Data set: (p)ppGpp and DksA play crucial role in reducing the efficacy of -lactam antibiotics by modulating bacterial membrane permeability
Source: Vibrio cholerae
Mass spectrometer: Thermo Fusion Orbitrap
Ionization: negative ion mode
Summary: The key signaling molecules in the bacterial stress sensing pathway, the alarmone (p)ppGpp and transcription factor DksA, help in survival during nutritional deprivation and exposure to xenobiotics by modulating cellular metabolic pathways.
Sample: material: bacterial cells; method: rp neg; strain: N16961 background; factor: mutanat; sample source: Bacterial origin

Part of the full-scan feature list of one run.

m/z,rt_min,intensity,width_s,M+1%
319.9838,1.62,7.8e3,11,-
320.9039,1.62,7.4e3,147,-
182.8966,1.62,6.9e3,18,-
295.9053,1.62,6.5e3,51,-
262.9119,1.62,6.3e3,92,-
167.0210,1.62,6.0e3,11,-
144.9432,1.62,5.9e3,170,-
212.8846,1.62,5.1e3,25,-
232.0828,1.62,4.4e3,18,-
169.8335,1.62,4.4e3,9,-
343.8937,1.62,3.9e3,18,-
327.8773,1.62,3.4e3,23,-
250.9211,1.62,3.2e3,21,-
150.9827,1.64,1.6e4,58,-
149.0454,1.64,1.4e4,14,-
259.0405,1.64,8.9e3,12,-
223.9021,1.64,5.5e3,58,-
196.9437,1.64,5.2e3,19,-
361.8725,1.64,4.0e3,39,-
218.9703,1.64,3.5e3,12,-
143.0349,1.67,9.4e3,87,-
263.9578,1.67,8.6e3,12,-
191.9311,1.67,4.8e3,19,-
357.8730,1.67,4.7e3,9,-
205.9359,1.70,2.0e4,143,-
196.0227,1.70,2.0e4,12,-
129.9362,1.70,1.3e4,166,-
397.9236,1.70,9.0e3,9,-
273.1206,1.70,8.5e3,19,-
272.9579,1.70,7.5e3,12,-
304.9866,1.70,7.1e3,9,-
307.8961,1.70,6.3e3,30,-
116.9207,1.70,5.7e3,64,-
595.6639,1.70,4.0e3,14,-
158.8466,1.70,3.4e3,60,-
275.8798,1.73,2.6e4,172,-
287.9965,1.73,2.5e4,11,-
260.9775,1.73,1.8e4,11,-
393.9467,1.73,9.6e3,9,-
304.9440,1.73,8.2e3,11,-
316.9992,1.73,7.3e3,9,-
135.0503,1.73,7.0e3,12,-
396.8814,1.73,6.9e3,7,-
135.0117,1.73,6.4e3,9,-
283.9134,1.73,4.8e3,165,-
226.9277,1.73,4.7e3,9,-
269.0111,1.73,4.3e3,9,-
92.0252,1.76,3.2e4,11,-
229.8743,1.76,3.0e4,175,-
181.0366,1.76,2.8e4,12,-
192.9898,1.76,2.2e4,11,-
335.8911,1.76,2.2e4,154,-
224.9214,1.76,2.1e4,170,-
234.9562,1.76,1.8e4,11,-
171.0080,1.76,1.5e4,9,-
292.9883,1.76,1.3e4,11,-
277.9676,1.76,1.2e4,11,-
415.9288,1.76,1.2e4,11,-
236.9564,1.76,1.1e4,9,-
332.9768,1.76,1.1e4,9,-
302.9436,1.76,8.6e3,9,-
213.0129,1.76,8.5e3,11,-
282.9622,1.76,7.3e3,9,-
173.0049,1.76,6.8e3,9,-
262.9745,1.76,6.8e3,9,-
185.9939,1.76,5.6e3,7,-
321.9649,1.76,5.0e3,7,-
238.9519,1.76,4.8e3,7,-
370.9311,1.76,4.6e3,9,-
199.0976,1.76,3.4e3,25,-
325.9594,1.79,2.5e4,11,-
231.8714,1.79,1.3e4,92,-
173.0089,1.79,9.4e3,16,-
195.9679,1.79,9.2e3,143,-
264.0741,1.79,8.9e3,7,-
194.9882,1.79,7.4e3,60,-
337.9126,1.79,6.0e3,9,-
334.8804,1.79,4.4e3,28,-
293.0519,1.79,4.2e3,7,-
286.9802,1.79,4.2e3,7,-
286.0559,1.79,4.1e3,7,-
290.8741,1.79,3.9e3,9,-
155.0712,1.79,3.4e3,25,-
289.8857,1.82,8.5e3,28,-
327.8594,1.82,4.9e3,51,-
297.8618,1.82,4.2e3,25,-
149.0243,1.82,4.2e3,74,-
363.8931,1.82,3.4e3,12,-
243.0988,1.85,2.5e4,19,-
163.9413,1.85,2.2e4,163,-
90.9954,1.85,1.1e4,25,-
160.0614,1.85,8.7e3,9,-
160.8926,1.85,5.6e3,65,-
492.8057,1.85,4.8e3,65,-
363.8758,1.85,4.7e3,18,-
248.9834,1.88,1.0e4,9,-
244.9618,1.88,9.4e3,7,-
288.1204,1.88,7.2e3,9,-
146.9320,1.88,5.8e3,55,-
186.9295,1.88,4.6e3,55,-
377.8962,1.88,4.4e3,7,-
244.9856,1.88,3.9e3,23,-
90.9334,1.88,3.5e3,11,-
576.8157,1.88,3.0e3,25,-
68.9955,1.88,2.8e3,19,-
305.9318,1.91,2.2e4,11,-
250.9787,1.91,1.3e4,11,-
275.8454,1.91,1.3e4,9,-
327.9138,1.91,1.2e4,11,-
277.8423,1.91,1.1e4,9,-
252.9968,1.91,9.5e3,9,-
133.0505,1.91,8.8e3,9,-
210.9497,1.91,8.6e3,317,-
272.9608,1.91,8.3e3,9,-
335.8567,1.91,8.1e3,7,-
296.9149,1.91,8.0e3,7,-
395.9011,1.91,7.3e3,7,-
337.8538,1.91,6.0e3,7,-
287.8714,1.91,5.2e3,9,-
301.9375,1.91,4.1e3,9,-
141.0192,1.91,4.0e3,25,-
85.0293,1.91,3.8e3,12,-
172.9622,1.94,2.1e4,9,-
277.9368,1.94,1.9e4,11,-
554.1234,1.94,1.2e4,7,-
161.0090,1.94,1.0e4,11,-
285.8742,1.94,7.0e3,7,-
355.9142,1.94,6.8e3,7,-
201.8020,1.94,6.2e3,12,-
153.8998,1.94,5.0e3,41,-
276.9784,1.94,4.8e3,9,-
329.8386,1.94,4.4e3,53,-
248.8872,1.94,4.0e3,18,-
387.8757,1.94,3.9e3,12,-
186.9339,1.94,3.8e3,27,-
151.0400,1.94,3.8e3,11,-
195.8108,1.97,3.3e4,34,-
159.0298,1.97,1.4e4,16,-
101.9408,1.97,1.1e4,131,-
350.8584,1.97,5.7e3,60,-
127.0399,1.97,5.5e3,50,-
247.8925,1.97,4.4e3,34,-
118.9325,1.97,4.1e3,53,-
155.8655,1.97,3.7e3,19,-
371.9011,2.00,2.8e4,42,-
150.9828,2.00,1.8e4,119,-
226.9093,2.00,1.7e4,39,-
275.9187,2.00,1.2e4,117,-
140.9859,2.00,1.2e4,182,-
292.9090,2.00,1.1e4,90,-
136.8630,2.00,9.6e3,21,-
277.8769,2.00,9.5e3,87,-
211.9145,2.00,7.5e3,85,-
194.8556,2.00,4.8e3,37,-
201.1132,2.00,4.4e3,21,-
90.7733,2.00,4.3e3,28,-
304.8695,2.00,4.1e3,27,-
88.0120,2.00,4.0e3,12,-
248.0777,2.00,3.7e3,12,-
209.9268,2.00,3.4e3,21,-
257.9137,2.03,3.3e4,173,-
129.0556,2.03,2.1e4,175,-
137.0355,2.03,1.2e4,12,-
146.9614,2.03,1.1e4,12,-
228.9047,2.03,7.1e3,32,-
295.9055,2.03,6.6e3,64,-
124.8944,2.03,6.3e3,35,-
223.9629,2.03,5.6e3,177,-
190.8884,2.03,4.4e3,32,-
195.8551,2.03,3.4e3,14,-
287.9056,2.03,3.3e3,21,-
245.8949,2.06,2.9e4,35,-
323.9004,2.06,1.2e4,44,-
240.9027,2.06,7.8e3,73,-
488.8289,2.06,6.7e3,57,-
343.9062,2.06,3.9e3,34,-
411.8813,2.06,3.8e3,34,-
152.9253,2.06,3.0e3,12,-
700.0777,2.06,2.9e3,25,-
385.8676,2.06,2.8e3,14,-
401.9258,2.06,2.5e3,14,-
188.0564,2.09,3.4e4,11,-
91.0138,2.09,1.5e4,25,-
420.8413,2.09,1.2e4,152,-
198.9364,2.09,1.2e4,140,-
267.9994,2.09,9.7e3,9,-
201.9061,2.09,8.4e3,161,-
215.1038,2.09,6.3e3,19,-
314.0049,2.09,6.2e3,7,-
193.0353,2.09,5.4e3,351,-
443.8311,2.09,5.4e3,21,-
367.9067,2.09,5.3e3,140,-
396.8913,2.09,4.6e3,32,-
218.8761,2.09,4.4e3,27,-
140.0351,2.09,4.2e3,23,-
177.8447,2.09,4.2e3,21,-
157.8629,2.09,4.1e3,16,-
263.8558,2.09,3.9e3,18,-
165.8943,2.09,3.8e3,27,-
297.8273,2.09,3.8e3,60,-
